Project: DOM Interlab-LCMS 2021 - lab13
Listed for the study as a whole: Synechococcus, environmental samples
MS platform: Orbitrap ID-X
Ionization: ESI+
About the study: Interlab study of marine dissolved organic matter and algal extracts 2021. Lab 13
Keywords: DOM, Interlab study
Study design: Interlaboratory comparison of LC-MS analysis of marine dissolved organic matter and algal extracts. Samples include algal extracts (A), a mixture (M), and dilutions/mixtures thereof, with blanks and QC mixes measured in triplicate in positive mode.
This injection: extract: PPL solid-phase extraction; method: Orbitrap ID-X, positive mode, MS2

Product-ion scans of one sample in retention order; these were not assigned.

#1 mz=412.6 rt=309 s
strong (>30%): 103.1 359.5 377.5 394.5 395.5 412.6 412.6 412.6
medium (5-30%): 95.2 113.1 127.2 131.2 149.2 169.2 197.2 317.4 331.4 345.4 349.5 377.5 380.5 396.5 412.5

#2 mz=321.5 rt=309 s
strong (>30%): 84.2 229.4 257.4 321.5 321.5
medium (5-30%): 84.1 244.3 261.4 271.4 276.4 281.4 289.4 289.4 303.4 304.4 321.5

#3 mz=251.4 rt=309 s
strong (>30%): 120.2 180.3
medium (5-30%): 191.3 219.3 251.4 251.4
weak (<5%): 121.2

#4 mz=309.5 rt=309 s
strong (>30%): 120.2 162.2 309.5
medium (5-30%): 59.1 102.2 217.3 249.4 277.4 277.4 292.4 309.5 309.5

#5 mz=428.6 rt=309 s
strong (>30%): 231.4 333.4 347.5 365.5 375.5 375.5 379.5 393.5 393.5 411.5 411.6 428.6 428.6
medium (5-30%): 213.3 361.5 410.6

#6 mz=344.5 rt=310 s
strong (>30%): 344.5 344.5 344.6
medium (5-30%): 115.2 173.5 228.4 231.3 263.4 270.4 291.4 298.5 309.4 309.4 327.4 327.5 344.5

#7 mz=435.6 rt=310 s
strong (>30%): 435.6 435.6
medium (5-30%): 173.5 180.3 358.5 375.5 385.5 395.5 400.5 403.5 403.5 404.5 417.6 418.6 419.6 435.6 435.7
weak (<5%): 85.1 127.2

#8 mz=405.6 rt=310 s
strong (>30%): 405.6 405.6
medium (5-30%): 111.2 141.2 146.9 154.2 224.3 242.3 339.4 343.4 345.5 353.5 357.4 364.5 373.5 387.5 388.5 405.5 405.6

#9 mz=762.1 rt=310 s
strong (>30%): 138.2 142.2 173.5 187.3 275.4 290.5 330.5 762.1
medium (5-30%): 116.2 144.2 146.3 149.0 168.2 188.1 246.6 253.4 291.5 301.4 329.5 357.1 658.0

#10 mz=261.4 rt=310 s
strong (>30%): 130.2 190.3 261.4 261.4
medium (5-30%): 69.1 95.2 97.2 123.2 167.2 187.3 188.3 200.3 201.3 229.3 243.4 261.3 261.5
weak (<5%): 117.0 187.2

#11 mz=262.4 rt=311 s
strong (>30%): 69.1 167.2 172.3 200.3 262.4 262.4
medium (5-30%): 97.2 107.2 129.2 139.2 153.2 202.3 227.3 262.4 262.4 262.5

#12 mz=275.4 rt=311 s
strong (>30%): 84.1 86.2 146.3
medium (5-30%): 130.2 184.3 198.3 212.3 258.4 275.4
weak (<5%): 175.3 275.4

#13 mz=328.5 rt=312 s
strong (>30%): 117.2
medium (5-30%): 59.1 87.1 89.1 133.2 161.2 177.3 254.4 293.4 293.4 311.5 328.5 328.5 328.5 328.5
weak (<5%): 328.5

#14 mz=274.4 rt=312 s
strong (>30%): 86.2 146.3 274.5
medium (5-30%): 84.1 99.1 130.2 175.3 184.3 198.3 212.3 257.4 257.4 258.4 274.4 274.4 274.5

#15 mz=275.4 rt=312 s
strong (>30%): 84.1 86.2 146.3
medium (5-30%): 130.2 175.3 184.3 198.3 212.3 257.4 258.4 275.4 275.4
weak (<5%): 102.2 215.4

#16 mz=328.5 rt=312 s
strong (>30%): 117.2 328.5
medium (5-30%): 59.1 87.1 89.1 133.2 161.2 254.4 275.4 293.4 293.4 311.5 328.5 328.5 328.5 328.5

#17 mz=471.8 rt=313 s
strong (>30%): 471.8
medium (5-30%): 87.1 89.1 114.2 133.2 227.4 228.4 245.4 341.6 358.6 437.6 453.8 455.7
weak (<5%): 69.1 99.1 111.2 155.2 155.2 173.5 322.6 340.6 405.5 419.5 423.5 454.8 471.7

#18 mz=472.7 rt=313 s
strong (>30%): 89.1 455.7 472.8
medium (5-30%): 69.1 87.1 99.1 111.2 133.2 155.2 173.5 305.5 391.5 391.5 405.5 419.5 419.5 423.5 437.5 437.6 438.6 454.8 455.6 456.6 456.7 472.7
weak (<5%): 155.2

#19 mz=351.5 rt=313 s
strong (>30%): 319.4 351.5 351.5
medium (5-30%): 273.4 274.4 291.4 292.4 301.4 302.4 311.4 320.4 320.4 333.5 334.5 334.5 351.5 351.6

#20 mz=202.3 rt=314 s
strong (>30%): 160.2
medium (5-30%): 143.2 145.2 170.2 202.3 202.4

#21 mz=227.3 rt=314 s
strong (>30%): 107.2 153.2 167.2
weak (<5%): 139.2

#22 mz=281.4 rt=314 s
strong (>30%): 74.1 120.2 180.3
medium (5-30%): 56.1 84.1 221.3 249.4 263.4 281.4 281.5
weak (<5%): 58.1 99.1 250.4 264.4

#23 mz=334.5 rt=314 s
strong (>30%): 334.5
medium (5-30%): 316.5 334.5 334.6
weak (<5%): 130.2 173.5 176.3 182.3 190.3 222.4 288.5 303.4 303.4 317.5 334.5 334.5

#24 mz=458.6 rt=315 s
strong (>30%): 173.5 317.4 363.5 377.5 391.5 395.5 405.5 405.6 409.5 423.5 423.6 441.6 458.6 458.7
medium (5-30%): 345.4 373.5 377.5 423.5 424.6 458.6

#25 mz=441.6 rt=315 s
strong (>30%): 344.6 347.5 361.5 389.5 406.6 407.5 407.5 407.6 424.5 424.6 425.6 441.6 441.7 441.7
medium (5-30%): 375.5 379.5 393.5 406.5 423.6

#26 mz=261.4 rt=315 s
strong (>30%): 69.1 149.2 202.3 217.3 220.3 229.4 234.4 261.4
medium (5-30%): 86.2 97.2 125.2 167.2 173.3 174.2 199.3 201.3 216.3

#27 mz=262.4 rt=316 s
strong (>30%): 217.3 262.4
medium (5-30%): 69.1 86.2 149.2 199.3 202.3 220.3 234.4
weak (<5%): 148.2 167.2 173.3 173.5 174.2 216.3 262.4 262.4

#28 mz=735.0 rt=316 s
strong (>30%): 144.2 173.5 176.3 591.8 735.0
medium (5-30%): 84.1 116.2 139.0 148.1 158.9 173.5 173.5 182.3 212.3 226.0 255.4 269.4 270.4 297.2 305.4 319.5 448.6 449.6 561.9 592.8 718.0 719.0 735.1

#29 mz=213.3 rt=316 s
strong (>30%): 120.2 213.3
medium (5-30%): 94.2 95.2 119.2 196.3
weak (<5%): 85.0 92.1 93.1 95.1 99.1 107.2 107.2 109.2 153.2 153.2 155.2

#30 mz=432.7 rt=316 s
strong (>30%): 89.1 133.2 415.7
medium (5-30%): 87.1 177.3 221.4 416.7 432.7
weak (<5%): 134.2 327.5 371.6
